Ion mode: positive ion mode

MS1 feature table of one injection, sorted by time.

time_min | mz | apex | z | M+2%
9.20 | 186.961 | 4.7e1 | - | -
9.21 | 169.982 | 1.8e1 | - | -
9.23 | 143.962 | 1.6e1 | - | -
9.23 | 262.131 | 1.0e1 | - | -
9.24 | 171.996 | 1.2e1 | - | -
9.24 | 417.240 | 1.0e1 | - | -
9.25 | 139.988 | 2.6e1 | - | -
9.25 | 114.963 | 9.1e0 | - | -
9.25 | 201.007 | 8.1e0 | - | -
9.26 | 100.511 | 1.4e1 | - | -
9.26 | 102.089 | 7.1e0 | - | -
9.28 | 111.516 | 1.2e1 | - | -
9.28 | 485.282 | 1.0e1 | - | -
9.29 | 128.952 | 5.1e1 | - | -
9.29 | 186.956 | 3.7e1 | - | -
9.31 | 100.008 | 6.2e0 | - | -
9.32 | 111.982 | 1.9e1 | - | -
9.32 | 130.007 | 1.2e1 | - | -
9.32 | 112.515 | 8.1e0 | - | -
9.33 | 159.973 | 1.2e1 | - | -
9.34 | 102.094 | 6.1e0 | - | -
9.34 | 241.888 | 1.7e1 | - | -
9.34 | 126.953 | 7.1e0 | - | -
9.35 | 169.978 | 1.0e1 | - | -
9.36 | 100.015 | 8.9e0 | - | -
9.36 | 117.933 | 6.3e0 | - | -
9.39 | 199.994 | 7.5e0 | - | -
9.40 | 111.979 | 1.7e1 | - | -
9.40 | 158.006 | 2.3e1 | - | -
9.40 | 111.522 | 1.4e1 | - | -
9.40 | 114.970 | 1.1e1 | - | -
9.42 | 102.092 | 9.0e0 | - | -
9.43 | 159.968 | 1.7e1 | - | -
9.43 | 101.074 | 8.1e0 | - | -
9.44 | 125.972 | 6.1e0 | - | -
9.45 | 303.881 | 7.1e0 | - | -
9.45 | 113.016 | 1.5e1 | - | -
9.46 | 111.519 | 1.5e1 | - | -
9.46 | 100.012 | 7.1e0 | - | -
9.47 | 184.982 | 1.4e1 | - | -
9.47 | 112.962 | 1.3e1 | - | -
9.47 | 159.961 | 1.0e1 | - | -
9.47 | 153.956 | 5.9e0 | - | -
9.48 | 128.954 | 5.1e1 | - | -
9.48 | 110.021 | 2.6e1 | - | -
9.48 | 241.883 | 1.8e1 | - | -
9.49 | 114.969 | 1.0e1 | - | -
9.49 | 140.958 | 8.5e0 | - | -
9.50 | 115.964 | 1.4e1 | - | -
9.51 | 143.960 | 1.5e1 | - | -
9.51 | 116.981 | 7.1e0 | - | -
9.52 | 117.967 | 1.0e1 | - | -
9.52 | 100.009 | 7.1e0 | - | -
9.53 | 141.960 | 5.5e1 | - | -
9.53 | 111.522 | 1.6e1 | - | -
9.55 | 111.984 | 2.4e1 | - | -
9.56 | 130.006 | 1.7e1 | - | -
9.56 | 128.953 | 4.3e1 | - | -
9.56 | 141.003 | 5.8e0 | - | -
9.57 | 158.004 | 3.3e1 | - | -
9.59 | 169.981 | 1.7e1 | - | -
9.61 | 130.968 | 4.8e1 | - | -
9.61 | 100.511 | 2.4e1 | - | -
9.61 | 159.968 | 1.3e1 | - | -
9.61 | 101.067 | 8.1e0 | - | -
9.61 | 171.142 | 6.1e0 | - | -
9.62 | 241.887 | 1.6e1 | - | -
9.63 | 111.519 | 2.0e1 | - | -
9.64 | 115.968 | 1.4e1 | - | -
9.64 | 102.092 | 1.1e1 | - | -
9.67 | 113.016 | 8.1e0 | - | -
9.68 | 114.975 | 1.3e1 | - | -
9.69 | 140.997 | 1.1e1 | - | -
9.69 | 243.886 | 6.1e0 | - | -
9.70 | 156.989 | 8.4e0 | - | -
9.71 | 116.974 | 8.1e0 | - | -
9.72 | 115.966 | 2.6e1 | - | -
9.73 | 101.072 | 7.1e0 | - | -
9.78 | 143.965 | 2.1e1 | - | -
9.81 | 184.995 | 2.0e1 | - | -
9.82 | 154.995 | 1.9e1 | - | -
9.82 | 241.883 | 1.6e1 | - | -
9.82 | 144.982 | 6.7e0 | - | -
9.83 | 159.960 | 9.0e0 | - | -
9.83 | 171.994 | 1.2e1 | - | -
9.85 | 110.018 | 4.2e1 | - | -
9.85 | 112.517 | 1.1e1 | - | -
9.86 | 158.005 | 3.2e1 | - | -
9.86 | 142.960 | 6.5e0 | - | -
9.87 | 140.992 | 6.1e0 | - | -
9.88 | 114.020 | 6.1e0 | - | -
9.89 | 139.988 | 2.2e1 | - | -
9.90 | 145.929 | 7.1e0 | - | -
9.91 | 183.081 | 3.2e1 | - | -
9.91 | 156.991 | 1.1e1 | - | -
9.92 | 102.092 | 8.1e0 | - | -
9.92 | 159.966 | 7.1e0 | - | -
9.92 | 110.522 | 6.2e0 | - | -
9.93 | 147.971 | 9.1e0 | - | -
9.94 | 171.998 | 1.1e1 | - | -
9.95 | 186.959 | 4.6e1 | - | -
9.95 | 184.983 | 2.0e1 | - | -
9.95 | 137.985 | 1.1e1 | - | -
9.96 | 130.009 | 1.7e1 | - | -
9.96 | 169.977 | 1.3e1 | - | -
9.97 | 117.957 | 9.2e0 | - | -
9.98 | 111.983 | 2.0e1 | - | -
10.00 | 101.071 | 1.2e1 | - | -
10.00 | 139.990 | 2.9e1 | - | -
10.00 | 158.005 | 2.7e1 | - | -
10.00 | 115.968 | 2.2e1 | - | -
10.00 | 143.960 | 2.0e1 | - | -
10.01 | 110.520 | 7.1e0 | - | -
10.02 | 258.894 | 1.0e1 | - | -
10.03 | 130.005 | 1.6e1 | - | -
10.03 | 141.001 | 1.1e1 | - | -
10.04 | 128.953 | 4.4e1 | - | -
10.04 | 102.014 | 1.3e1 | - | -
10.04 | 187.971 | 7.4e0 | - | -
10.05 | 140.994 | 1.4e1 | - | -
10.05 | 101.069 | 9.1e0 | - | -
10.06 | 144.982 | 9.1e0 | - | -
10.07 | 111.521 | 1.9e1 | - | -
10.08 | 446.259 | 5.7e1 | - | -
10.09 | 446.248 | 5.1e1 | - | -
10.10 | 112.520 | 1.1e1 | - | -
10.11 | 115.964 | 2.2e1 | - | -
10.11 | 169.979 | 1.3e1 | - | -
10.11 | 113.016 | 1.0e1 | - | -
10.12 | 111.978 | 1.7e1 | - | -
10.13 | 102.011 | 1.3e1 | - | -
10.13 | 114.973 | 1.0e1 | - | -
10.14 | 318.301 | 2.0e1 | - | -
10.16 | 158.004 | 2.9e1 | - | -
10.16 | 115.967 | 2.0e1 | - | -
10.17 | 360.309 | 5.8e1 | - | -
10.17 | 141.962 | 5.3e1 | - | -
10.17 | 191.179 | 2.5e1 | - | -
10.20 | 361.318 | 2.1e1 | - | -
10.21 | 130.007 | 1.7e1 | - | -
10.21 | 169.976 | 1.4e1 | - | -
10.21 | 102.015 | 1.0e1 | - | -
10.21 | 138.986 | 7.1e0 | - | -
10.22 | 184.982 | 1.9e1 | - | -
10.23 | 111.117 | 9.0e0 | - | -
10.23 | 117.956 | 8.3e0 | - | -
10.23 | 475.283 | 6.1e0 | - | -
10.23 | 109.020 | 6.0e0 | - | -
10.24 | 100.508 | 2.9e1 | - | -
10.26 | 165.988 | 1.0e1 | - | -
10.27 | 128.954 | 3.7e1 | - | -
10.27 | 140.998 | 1.3e1 | - | -
10.27 | 101.071 | 1.2e1 | - | -
10.28 | 337.236 | 5.6e1 | - | -
10.28 | 390.325 | 4.4e1 | - | -
10.28 | 381.262 | 3.8e1 | - | -
10.28 | 191.182 | 2.5e1 | - | -
10.28 | 115.967 | 2.4e1 | - | -
10.28 | 101.009 | 7.1e0 | - | -
10.29 | 391.315 | 1.6e1 | - | -
10.30 | 297.250 | 1.7e1 | - | -
10.31 | 515.319 | 3.1e1 | - | -
10.31 | 117.963 | 1.2e1 | - | -
10.31 | 149.133 | 6.1e0 | - | -
10.33 | 186.959 | 4.5e1 | - | -
10.33 | 678.372 | 2.2e1 | - | -
10.33 | 154.995 | 1.9e1 | - | -
10.33 | 728.291 | 1.0e1 | - | -
10.33 | 732.803 | 8.1e0 | - | -
10.33 | 101.507 | 9.1e0 | - | -
10.34 | 285.109 | 1.0e1 | - | -
10.34 | 102.086 | 6.1e0 | - | -
10.35 | 368.147 | 3.7e1 | - | -
10.35 | 367.655 | 2.8e1 | - | -
10.36 | 116.974 | 8.1e0 | - | -
10.37 | 102.013 | 1.4e1 | - | -
10.38 | 101.068 | 1.0e1 | - | -
10.38 | 258.899 | 9.1e0 | - | -
10.38 | 139.988 | 3.4e1 | - | -
10.38 | 376.313 | 2.0e1 | - | -
10.38 | 112.520 | 1.1e1 | - | -
10.41 | 381.258 | 4.5e1 | - | -
10.41 | 130.007 | 1.5e1 | - | -
10.41 | 156.967 | 9.1e0 | - | -
10.43 | 158.007 | 3.0e1 | - | -
10.43 | 143.961 | 2.4e1 | - | -
10.43 | 100.011 | 1.2e1 | - | -
10.43 | 141.009 | 7.1e0 | - | -
10.43 | 114.974 | 6.3e0 | - | -
10.43 | 420.340 | 6.1e0 | - | -
10.45 | 110.019 | 3.6e1 | - | -
10.46 | 139.027 | 7.0e0 | - | -
10.47 | 165.982 | 9.1e0 | - | -
10.48 | 130.966 | 3.0e1 | - | -
10.48 | 112.516 | 1.1e1 | - | -
10.48 | 453.237 | 1.0e1 | - | -
10.49 | 143.965 | 2.0e1 | - | -
10.49 | 154.987 | 1.5e1 | - | -
10.50 | 101.504 | 1.1e1 | - | -
10.50 | 102.014 | 7.1e0 | - | -
10.51 | 452.246 | 2.3e1 | - | -
10.51 | 101.074 | 9.1e0 | - | -
10.53 | 186.957 | 3.9e1 | - | -
10.53 | 171.997 | 1.1e1 | - | -
10.55 | 241.890 | 1.5e1 | - | -
10.55 | 142.999 | 9.1e0 | - | -
10.55 | 143.962 | 1.8e1 | - | -
10.55 | 117.962 | 1.3e1 | - | -
10.56 | 113.020 | 1.5e1 | - | -
10.57 | 112.519 | 1.8e1 | - | -
10.57 | 100.014 | 9.1e0 | - | -
10.58 | 229.147 | 1.1e1 | - | -
10.60 | 515.318 | 5.7e1 | 1 | -
10.60 | 706.320 | 5.0e1 | - | -
10.60 | 704.327 | 4.9e1 | - | -
10.60 | 677.370 | 3.0e1 | - | -
10.60 | 111.979 | 1.7e1 | - | -
10.60 | 716.316 | 1.3e1 | - | -
10.60 | 779.283 | 1.2e1 | - | -
10.60 | 229.141 | 1.2e1 | - | -
10.60 | 156.974 | 1.0e1 | - | -
10.60 | 366.145 | 3.1e1 | - | -
10.60 | 365.652 | 1.9e1 | - | -
10.60 | 707.334 | 1.6e1 | - | -
10.60 | 165.990 | 1.2e1 | - | -
10.60 | 223.998 | 6.1e0 | - | -
10.61 | 659.361 | 4.4e1 | - | -
10.61 | 367.647 | 2.8e1 | - | -
10.62 | 130.968 | 3.2e1 | - | -
10.62 | 293.210 | 1.3e1 | - | -
10.62 | 171.989 | 8.1e0 | - | -
10.63 | 577.275 | 1.7e1 | - | -
10.63 | 184.991 | 1.5e1 | - | -
10.64 | 101.506 | 7.1e0 | - | -
10.65 | 112.954 | 1.0e1 | - | -
10.65 | 169.978 | 1.0e1 | - | -
10.66 | 101.070 | 1.4e1 | - | -
10.67 | 102.092 | 1.0e1 | - | -
10.68 | 241.887 | 2.2e1 | - | -
10.69 | 159.966 | 1.1e1 | - | -
10.69 | 450.217 | 8.5e0 | - | -
10.69 | 392.189 | 6.1e0 | - | -
10.69 | 303.890 | 6.1e0 | - | -
10.71 | 186.959 | 3.5e1 | - | -
10.71 | 243.893 | 7.1e0 | - | -
10.71 | 102.016 | 6.5e0 | - | -
10.72 | 115.964 | 2.4e1 | - | -
10.72 | 452.241 | 2.2e1 | - | -
10.72 | 140.993 | 1.7e1 | - | -
10.73 | 492.269 | 4.2e1 | - | -
10.73 | 412.213 | 1.9e1 | - | -
10.73 | 286.619 | 1.1e1 | - | -
10.73 | 114.969 | 1.0e1 | - | -
10.74 | 184.079 | 6.1e0 | - | -
10.75 | 158.002 | 3.1e1 | - | -
10.76 | 111.520 | 2.9e1 | - | -
10.77 | 139.989 | 2.9e1 | - | -
10.77 | 159.962 | 1.1e1 | - | -
10.77 | 102.096 | 6.1e0 | - | -
10.78 | 139.021 | 6.6e0 | - | -
10.79 | 141.958 | 5.3e1 | - | -
10.79 | 115.966 | 1.9e1 | - | -
10.80 | 156.972 | 1.2e1 | - | -
10.80 | 142.975 | 8.1e0 | - | -
10.82 | 101.075 | 1.0e1 | - | -
10.82 | 100.009 | 9.1e0 | - | -
10.85 | 112.520 | 1.7e1 | - | -
10.85 | 130.007 | 1.2e1 | - | -
10.87 | 101.070 | 1.1e1 | - | -
10.88 | 141.962 | 5.5e1 | - | -
10.88 | 154.989 | 1.8e1 | - | -
10.88 | 113.016 | 1.7e1 | - | -
10.88 | 114.970 | 1.1e1 | - | -
10.91 | 156.969 | 6.4e0 | - | -
10.92 | 115.968 | 2.7e1 | - | -
10.92 | 117.962 | 8.9e0 | - | -
10.92 | 101.506 | 7.1e0 | - | -
10.93 | 141.960 | 5.4e1 | - | -
10.93 | 100.011 | 1.0e1 | - | -
10.93 | 143.037 | 9.1e0 | - | -
10.94 | 159.968 | 1.0e1 | - | -
10.95 | 143.962 | 2.1e1 | - | -
10.95 | 109.023 | 6.1e0 | - | -
10.98 | 130.011 | 1.4e1 | - | -
10.98 | 577.272 | 2.8e1 | 1 | -
10.98 | 158.002 | 2.7e1 | - | -
10.98 | 115.965 | 2.2e1 | - | -
10.98 | 351.142 | 2.1e1 | - | -
10.98 | 102.091 | 7.1e0 | - | -
10.99 | 348.148 | 2.2e1 | - | -
10.99 | 141.001 | 1.4e1 | - | -
10.99 | 831.357 | 6.1e0 | - | -
11.00 | 241.879 | 1.3e1 | - | -
11.01 | 158.006 | 3.1e1 | - | -
11.03 | 117.962 | 1.5e1 | - | -
11.04 | 113.965 | 5.5e1 | - | -
11.04 | 169.976 | 1.0e1 | - | -
11.04 | 829.340 | 6.1e0 | - | -
11.04 | 154.994 | 1.9e1 | - | -
11.04 | 111.985 | 1.9e1 | - | -
11.05 | 775.420 | 2.5e1 | - | -
11.05 | 100.010 | 9.1e0 | - | -
11.05 | 828.329 | 7.1e0 | - | -
11.06 | 143.963 | 2.1e1 | - | -
11.06 | 432.885 | 1.7e1 | - | -
11.06 | 113.013 | 1.3e1 | - | -
11.07 | 112.958 | 1.6e1 | - | -
11.08 | 184.987 | 2.8e1 | - | -
11.10 | 355.291 | 1.0e1 | - | -
11.10 | 111.980 | 1.6e1 | - | -
11.10 | 655.298 | 6.3e0 | - | -
11.12 | 163.988 | 7.1e0 | - | -
11.13 | 115.965 | 2.5e1 | - | -
11.13 | 153.982 | 6.1e0 | - | -
11.14 | 165.994 | 9.1e0 | - | -
11.15 | 558.173 | 3.6e1 | - | -
11.15 | 469.239 | 2.9e1 | - | -
11.15 | 130.007 | 1.6e1 | - | -
11.15 | 467.111 | 1.2e1 | - | -
11.15 | 527.237 | 5.2e1 | - | -
11.15 | 281.094 | 1.5e1 | - | -
11.15 | 1010.495 | 1.2e1 | - | -
11.15 | 543.198 | 1.0e1 | - | -
11.16 | 559.170 | 3.1e1 | - | -
11.16 | 184.983 | 2.7e1 | - | -
11.16 | 159.966 | 8.1e0 | - | -
11.17 | 469.228 | 3.0e1 | - | -
11.17 | 101.075 | 1.3e1 | - | -
11.19 | 139.988 | 3.6e1 | - | -
11.20 | 831.353 | 7.1e0 | - | -
11.20 | 138.972 | 6.1e0 | - | -
11.23 | 113.016 | 1.4e1 | - | -
11.24 | 143.963 | 2.4e1 | - | -
11.26 | 115.967 | 2.6e1 | - | -
11.27 | 125.963 | 7.1e0 | - | -
11.28 | 287.626 | 1.7e1 | - | -
11.28 | 130.009 | 1.2e1 | - | -
11.28 | 117.972 | 6.1e0 | - | -
11.29 | 619.255 | 2.2e1 | - | -
11.30 | 113.964 | 4.6e1 | - | -
11.30 | 139.027 | 7.0e0 | - | -
11.30 | 630.217 | 6.1e0 | - | -
11.31 | 141.961 | 5.2e1 | - | -
11.31 | 130.969 | 2.7e1 | - | -
11.31 | 142.991 | 7.1e0 | - | -
11.31 | 601.249 | 2.9e1 | - | -
11.31 | 535.221 | 1.3e1 | - | -
11.34 | 112.961 | 1.6e1 | - | -
11.35 | 158.002 | 2.5e1 | - | -
11.35 | 137.974 | 8.1e0 | - | -
11.35 | 145.964 | 7.7e0 | - | -
11.36 | 128.952 | 2.7e1 | - | -
11.37 | 261.222 | 4.1e1 | - | -
11.37 | 569.247 | 2.4e1 | - | -
11.37 | 617.233 | 1.6e1 | - | -
11.37 | 140.994 | 1.3e1 | - | -
11.37 | 286.125 | 1.1e1 | - | -
11.37 | 149.017 | 6.8e0 | - | -
11.37 | 112.518 | 2.1e1 | - | -
11.37 | 571.232 | 1.6e1 | - | -
11.38 | 169.981 | 1.2e1 | - | -
11.38 | 117.956 | 1.1e1 | - | -
11.38 | 639.186 | 6.1e0 | - | -
11.39 | 101.507 | 7.1e0 | - | -
11.40 | 111.985 | 1.5e1 | - | -
11.41 | 158.001 | 2.3e1 | - | -
11.42 | 100.011 | 1.0e1 | - | -
11.42 | 243.886 | 9.7e0 | - | -
11.45 | 182.976 | 1.8e1 | - | -
11.45 | 137.966 | 9.4e0 | - | -
11.46 | 143.964 | 2.7e1 | - | -
11.46 | 165.984 | 1.0e1 | - | -
11.48 | 112.956 | 1.1e1 | - | -
11.48 | 470.229 | 3.6e1 | - | -
11.48 | 115.964 | 2.5e1 | - | -
11.48 | 241.882 | 1.1e1 | - | -
11.49 | 527.227 | 3.6e1 | - | -
11.49 | 982.532 | 3.5e1 | - | -
11.49 | 275.195 | 2.5e1 | - | -
11.49 | 112.516 | 1.7e1 | - | -
11.49 | 500.256 | 1.2e1 | - | -
11.50 | 259.210 | 3.1e1 | - | -
11.50 | 559.167 | 2.8e1 | - | -
11.50 | 984.549 | 2.3e1 | - | -
11.50 | 506.274 | 1.3e1 | - | -
11.50 | 472.262 | 8.1e0 | - | -
11.52 | 337.277 | 2.2e1 | - | -
11.52 | 775.423 | 1.6e1 | - | -
11.52 | 112.519 | 1.5e1 | - | -
11.53 | 542.315 | 3.3e1 | - | -
11.53 | 154.993 | 2.0e1 | - | -
11.53 | 452.243 | 4.7e1 | - | -
11.53 | 288.627 | 2.2e1 | - | -
11.53 | 619.252 | 2.1e1 | - | -
11.53 | 547.301 | 1.1e1 | - | -
11.53 | 104.103 | 6.1e0 | - | -
11.54 | 561.183 | 3.0e1 | - | -
11.54 | 240.098 | 1.5e1 | - | -
11.54 | 548.290 | 1.1e1 | - | -
11.55 | 113.016 | 2.2e1 | - | -
